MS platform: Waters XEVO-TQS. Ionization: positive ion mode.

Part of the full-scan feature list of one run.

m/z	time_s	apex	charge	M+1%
239.946	97	4.1e7	-	-
239.818	97	3.9e7	-	-
331.555	97	3.5e7	-	-
240.522	97	3.5e7	-	-
334.756	97	3.1e7	-	-
305.692	98	2.6e7	-	-
694.756	104	2.9e7	-	-
831.474	105	2.6e7	-	-
612.377	106	2.5e7	-	-
833.074	107	3.2e7	-	-
686.563	107	2.7e7	-	-
833.330	107	2.4e7	-	-
694.500	109	3.6e7	-	-
833.010	109	3.2e7	-	-
757.419	109	3.2e7	-	-
686.435	109	2.9e7	-	-
834.162	109	2.6e7	-	-
760.427	109	2.5e7	-	-
832.818	110	3.6e7	-	-
712.486	110	3.4e7	-	-
832.626	110	3.4e7	-	-
832.946	110	3.4e7	-	-
832.242	110	3.4e7	-	-
832.754	110	3.3e7	-	-
833.714	110	3.0e7	-	-
833.522	110	2.9e7	-	-
833.138	110	2.9e7	-	-
833.650	110	2.8e7	-	-
833.458	110	2.8e7	-	-
833.970	110	2.7e7	-	-
760.363	110	2.6e7	-	-
833.266	110	2.5e7	-	-
737.065	111	5.2e7	-	-
736.809	111	5.2e7	-	-
736.680	111	4.8e7	-	-
737.193	111	4.5e7	-	-
736.553	111	4.2e7	-	-
737.257	111	4.2e7	-	-
737.449	111	3.6e7	-	-
737.897	111	3.5e7	-	-
737.769	111	3.4e7	-	-
736.488	111	3.4e7	-	-
737.705	111	3.3e7	-	-
738.025	111	3.3e7	-	-
737.961	111	3.3e7	-	-
737.577	111	3.3e7	-	-
738.089	111	3.3e7	-	-
737.513	111	3.3e7	-	-
832.562	111	3.2e7	-	-
737.641	111	3.2e7	-	-
832.498	111	3.2e7	-	-
832.882	111	3.2e7	-	-
737.833	111	3.2e7	-	-
832.434	111	3.2e7	-	-
831.538	111	3.2e7	-	-
832.306	111	3.0e7	-	-
738.153	111	3.0e7	-	-
832.370	111	3.0e7	-	-
833.778	111	2.8e7	-	-
833.202	111	2.7e7	-	-
737.001	112	5.6e7	-	-
737.129	112	5.4e7	-	-
736.873	112	5.3e7	-	-
736.937	112	5.3e7	-	-
736.745	112	5.0e7	-	-
736.617	112	4.9e7	-	-
750.826	112	3.9e7	-	-
737.385	112	3.7e7	-	-
750.698	112	3.7e7	-	-
737.321	112	3.6e7	-	-
760.235	112	3.0e7	-	-
686.499	112	2.9e7	-	-
712.550	112	2.9e7	-	-
760.299	112	2.9e7	-	-
833.586	112	2.8e7	-	-
695.012	112	2.5e7	-	-
750.954	113	4.2e7	-	-
750.890	113	4.1e7	-	-
751.082	113	3.9e7	-	-
751.018	113	3.9e7	-	-
751.146	113	3.7e7	-	-
750.634	113	3.5e7	-	-
832.690	113	3.3e7	-	-
750.570	113	3.1e7	-	-
694.564	113	3.1e7	-	-
734.248	113	3.1e7	-	-
694.692	113	3.0e7	-	-
535.821	113	3.0e7	-	-
683.362	113	2.9e7	-	-
535.693	113	2.6e7	-	-
750.506	113	2.6e7	-	-
535.885	114	2.9e7	-	-
751.210	115	3.2e7	-	-
485.764	117	4.8e7	-	-
750.762	117	3.7e7	-	-
487.621	118	3.9e7	-	-
515.850	118	3.4e7	-	-
715.366	118	3.1e7	-	-
536.077	118	3.0e7	-	-
536.141	118	2.9e7	-	-
487.685	119	3.6e7	-	-
694.628	119	3.0e7	-	-
459.775	119	3.0e7	-	-
832.178	120	3.5e7	-	-
714.406	120	3.3e7	-	-
833.842	120	3.0e7	-	-
833.970	120	2.6e7	-	-
714.470	121	3.8e7	-	-
408.693	121	3.4e7	-	-
535.757	122	2.9e7	-	-
833.458	122	2.7e7	-	-
715.238	123	3.9e7	-	-
715.174	125	4.3e7	-	-
715.302	125	3.4e7	-	-
694.820	125	2.7e7	-	-
327.330	126	3.2e7	-	-
409.461	126	3.0e7	-	-
833.714	126	2.9e7	-	-
686.563	127	2.5e7	-	-
326.433	128	3.0e7	-	-
831.474	129	2.5e7	-	-
362.666	130	3.0e7	-	-
686.499	130	2.7e7	-	-
334.692	133	3.5e7	-	-
240.138	133	3.1e7	-	-
240.010	133	3.1e7	-	-
240.074	133	3.1e7	-	-
240.266	133	3.0e7	-	-
240.202	133	2.9e7	-	-
239.946	135	2.6e7	-	-
305.628	137	3.7e7	-	-
734.248	142	3.0e7	-	-
240.394	143	2.6e7	-	-
535.757	144	2.7e7	-	-
240.330	147	2.6e7	-	-
359.594	150	3.4e7	-	-
409.461	152	2.9e7	-	-
832.626	152	2.8e7	-	-
239.946	152	2.7e7	-	-
535.885	153	2.7e7	-	-
736.937	154	2.9e7	-	-
715.494	155	2.6e7	-	-
832.306	157	2.8e7	-	-
833.522	159	2.5e7	-	-
694.628	160	2.6e7	-	-
535.693	160	2.6e7	-	-
833.138	163	2.5e7	-	-
409.461	169	3.0e7	-	-
833.714	169	2.8e7	-	-
240.394	169	2.8e7	-	-
833.010	176	2.9e7	-	-
833.138	176	2.6e7	-	-
833.842	179	2.5e7	-	-
736.937	184	2.7e7	-	-
408.693	185	3.1e7	-	-
239.946	186	2.7e7	-	-
240.074	186	2.7e7	-	-
683.362	186	2.6e7	-	-
240.394	187	3.0e7	-	-
515.850	187	2.9e7	-	-
240.010	187	2.8e7	-	-
362.666	187	2.6e7	-	-
734.312	190	2.4e7	-	-
730.152	191	3.2e7	-	-
240.266	191	2.8e7	-	-
715.430	193	2.9e7	-	-
686.499	197	2.6e7	-	-
833.906	200	2.6e7	-	-
694.628	203	2.5e7	-	-
515.850	206	2.5e7	-	-
694.564	209	2.8e7	-	-
833.010	211	2.7e7	-	-
833.586	213	2.4e7	-	-
832.306	216	2.8e7	-	-
683.362	217	2.6e7	-	-
730.152	223	3.6e7	-	-
409.461	224	3.4e7	-	-
832.370	224	2.9e7	-	-
734.312	225	3.1e7	-	-
833.074	225	3.0e7	-	-
362.666	226	3.3e7	-	-
487.685	226	3.1e7	-	-
240.010	226	2.8e7	-	-
536.077	227	4.8e7	-	-
535.821	227	4.7e7	-	-
535.693	227	4.5e7	-	-
536.205	227	4.3e7	-	-
751.082	227	4.2e7	-	-
750.954	227	4.2e7	-	-
750.826	227	4.1e7	-	-
535.629	227	4.1e7	-	-
612.377	227	3.8e7	-	-
536.397	227	3.2e7	-	-
408.693	227	3.2e7	-	-
760.235	227	2.9e7	-	-
535.885	228	4.9e7	-	-
612.313	228	4.0e7	-	-
750.698	228	3.9e7	-	-
535.565	228	3.9e7	-	-
734.248	228	3.9e7	-	-
535.501	228	3.2e7	-	-
686.435	228	3.1e7	-	-
612.505	228	3.0e7	-	-
832.626	228	3.0e7	-	-
535.949	230	5.5e7	-	-
536.141	230	4.7e7	-	-
535.757	230	4.6e7	-	-
536.269	230	4.3e7	-	-
536.333	230	3.5e7	-	-
612.441	230	3.4e7	-	-
536.461	230	2.9e7	-	-
536.013	231	5.2e7	-	-
737.129	231	4.2e7	-	-
736.809	231	4.2e7	-	-
737.065	231	4.1e7	-	-
736.873	231	4.0e7	-	-
737.193	231	3.8e7	-	-
736.553	231	3.5e7	-	-
737.001	232	4.3e7	-	-
736.937	232	4.1e7	-	-
736.745	232	4.0e7	-	-
736.617	232	3.9e7	-	-
736.680	232	3.8e7	-	-
757.419	232	3.2e7	-	-
686.371	233	3.3e7	-	-
240.266	233	3.1e7	-	-
760.235	235	3.0e7	-	-
240.202	236	2.9e7	-	-
359.594	238	4.6e7	-	-
832.562	238	2.7e7	-	-
714.982	239	1.3e8	-	-
714.918	239	1.3e8	-	-
715.046	239	1.3e8	-	-
714.598	240	1.3e8	-	-
714.662	240	1.3e8	-	-
714.726	240	1.3e8	-	-
715.174	240	1.3e8	-	-
714.790	240	1.3e8	-	-
714.854	240	1.3e8	-	-
715.238	240	1.3e8	-	-
714.470	240	1.3e8	-	-
715.302	240	1.3e8	-	-
715.366	240	1.2e8	-	-
714.406	240	1.2e8	-	-
715.430	240	1.0e8	-	-
715.494	240	1.0e8	-	-
715.558	240	9.6e7	-	-
715.814	240	9.5e7	-	-
715.878	240	9.4e7	-	-
715.622	240	9.2e7	-	-
715.686	240	8.9e7	-	-
715.750	240	8.9e7	-	-
716.006	240	8.8e7	-	-
716.134	240	7.6e7	-	-
714.342	240	7.4e7	-	-
716.262	240	5.8e7	-	-
716.326	240	4.8e7	-	-
714.278	240	3.7e7	-	-
716.518	240	3.2e7	-	-
714.534	241	1.3e8	-	-
715.110	241	1.3e8	-	-
716.070	241	8.5e7	-	-
715.942	241	8.4e7	-	-
716.198	241	6.7e7	-	-
716.454	241	3.3e7	-	-
716.390	242	4.1e7	-	-
362.666	242	2.9e7	-	-
832.946	248	3.2e7	-	-
409.397	248	3.0e7	-	-
832.754	249	3.1e7	-	-
832.882	249	3.0e7	-	-
833.138	249	2.6e7	-	-
832.242	251	3.2e7	-	-
832.690	251	3.1e7	-	-
832.306	251	2.7e7	-	-
716.454	258	3.0e7	-	-
832.818	262	3.2e7	-	-
832.370	262	3.1e7	-	-
327.330	265	3.3e7	-	-
737.129	267	6.1e7	-	-
736.617	267	5.4e7	-	-
737.833	267	4.8e7	-	-
737.385	267	4.6e7	-	-
737.961	267	4.6e7	-	-
737.705	267	4.5e7	-	-
737.577	267	4.5e7	-	-
737.449	267	4.5e7	-	-
738.025	267	4.5e7	-	-
737.513	267	4.4e7	-	-
737.641	267	4.4e7	-	-
737.769	267	4.4e7	-	-
738.153	267	4.3e7	-	-
738.089	267	4.1e7	-	-
738.217	267	4.0e7	-	-
738.281	267	3.4e7	-	-
737.321	268	4.6e7	-	-
712.486	268	3.5e7	-	-
750.954	268	3.2e7	-	-
736.425	268	3.1e7	-	-
736.488	270	4.6e7	-	-
359.594	270	3.8e7	-	-
736.745	271	6.3e7	-	-
736.680	271	5.9e7	-	-
736.553	271	5.4e7	-	-
737.193	271	5.4e7	-	-
737.257	271	4.9e7	-	-
737.897	271	4.7e7	-	-
485.764	271	3.3e7	-	-
734.248	273	3.8e7	-	-
832.882	276	3.0e7	-	-
831.538	276	2.9e7	-	-
535.885	278	3.2e7	-	-
760.235	282	3.0e7	-	-
832.690	283	3.0e7	-	-
832.370	283	2.9e7	-	-
833.010	284	2.6e7	-	-
240.266	286	2.9e7	-	-
833.074	288	2.8e7	-	-
535.757	290	2.7e7	-	-
757.419	296	2.9e7	-	-
832.626	297	2.9e7	-	-
832.306	298	2.6e7	-	-
535.821	298	2.5e7	-	-
240.138	299	2.5e7	-	-
535.693	300	2.6e7	-	-
736.617	302	2.4e7	-	-
359.594	304	3.3e7	-	-
694.564	304	2.9e7	-	-
832.242	305	2.9e7	-	-
832.306	305	2.7e7	-	-
831.538	305	2.5e7	-	-
832.562	307	3.0e7	-	-
240.202	311	2.7e7	-	-
612.377	313	2.7e7	-	-
362.666	313	2.6e7	-	-
487.685	314	2.6e7	-	-
536.141	316	2.9e7	-	-
334.692	319	3.1e7	-	-
730.152	320	2.9e7	-	-
240.138	320	2.5e7	-	-
832.306	320	2.5e7	-	-
831.538	321	2.6e7	-	-
359.594	322	3.9e7	-	-
409.461	323	3.3e7	-	-
736.617	323	2.9e7	-	-
833.010	324	3.0e7	-	-
487.685	326	2.6e7	-	-
535.757	329	2.8e7	-	-
612.313	334	2.9e7	-	-
240.266	335	2.6e7	-	-
334.692	336	3.1e7	-	-
832.306	339	3.0e7	-	-
833.906	339	2.6e7	-	-
362.666	343	3.0e7	-	-
536.141	343	2.8e7	-	-
612.377	347	2.6e7	-	-
833.714	347	2.6e7	-	-
737.193	347	2.5e7	-	-
715.750	351	2.8e7	-	-
487.685	352	2.7e7	-	-
240.202	352	2.7e7	-	-
833.074	353	2.8e7	-	-
240.266	353	2.5e7	-	-
833.842	358	2.7e7	-	-
832.370	359	2.6e7	-	-
730.152	362	3.1e7	-	-
535.693	366	2.6e7	-	-
736.617	368	2.8e7	-	-
833.778	369	2.6e7	-	-
535.757	370	2.8e7	-	-
326.433	370	2.7e7	-	-
409.461	371	3.0e7	-	-
737.193	371	2.8e7	-	-
832.370	374	2.7e7	-	-
362.666	374	2.5e7	-	-
515.850	376	2.8e7	-	-
715.494	377	2.7e7	-	-
832.306	378	2.7e7	-	-
760.299	383	2.7e7	-	-
240.138	387	2.7e7	-	-
715.622	388	2.7e7	-	-
535.693	388	2.6e7	-	-
833.842	388	2.5e7	-	-
734.312	391	3.1e7	-	-
730.152	392	3.0e7	-	-
832.626	394	2.9e7	-	-
535.757	394	2.8e7	-	-
736.617	395	2.8e7	-	-
612.377	400	2.5e7	-	-
715.494	401	2.8e7	-	-
831.538	401	2.6e7	-	-
240.266	403	2.7e7	-	-
334.692	406	2.8e7	-	-
832.626	408	2.6e7	-	-
536.141	409	2.7e7	-	-
240.074	409	2.5e7	-	-
833.074	410	2.7e7	-	-
757.419	411	3.2e7	-	-
694.564	411	2.8e7	-	-
832.306	411	2.7e7	-	-
